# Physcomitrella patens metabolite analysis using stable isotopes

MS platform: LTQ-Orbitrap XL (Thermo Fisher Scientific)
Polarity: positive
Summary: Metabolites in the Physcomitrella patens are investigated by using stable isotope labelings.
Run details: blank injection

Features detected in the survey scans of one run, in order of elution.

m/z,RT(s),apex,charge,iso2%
369.188,3301,5.0e3,-,-
456.281,3301,4.9e3,-,-
182.985,3304,5.6e3,-,-
610.379,3304,5.1e3,-,-
449.294,3304,5.0e3,-,-
362.254,3306,5.1e3,-,-
458.275,3309,8.8e3,-,-
546.400,3309,8.3e3,-,-
1074.307,3309,8.2e3,-,-
682.525,3309,7.5e3,-,-
618.348,3309,7.2e3,-,-
646.416,3309,6.7e3,-,-
223.988,3309,6.6e3,-,-
744.562,3309,6.4e3,-,-
626.572,3309,6.0e3,-,-
660.432,3309,5.9e3,-,-
421.263,3309,5.5e3,-,-
610.343,3309,5.5e3,-,-
507.298,3309,5.2e3,-,-
750.523,3309,4.4e3,-,-
482.421,3312,8.0e3,-,-
302.196,3312,7.2e3,-,-
496.275,3312,7.1e3,-,-
287.162,3312,6.8e3,-,-
184.986,3312,6.7e3,-,-
400.269,3312,6.2e3,-,-
854.246,3312,6.2e3,-,-
674.484,3312,5.2e3,-,-
500.286,3312,5.2e3,-,-
663.453,3312,5.1e3,-,-
445.120,3312,5.1e3,-,-
662.375,3312,4.7e3,-,-
682.598,3314,6.8e3,-,-
538.286,3314,6.7e3,-,-
560.307,3314,6.6e3,-,-
646.380,3314,6.5e3,-,-
414.249,3314,5.6e3,-,-
1277.354,3314,5.2e3,-,-
758.578,3314,4.9e3,-,-
621.433,3314,4.8e3,-,-
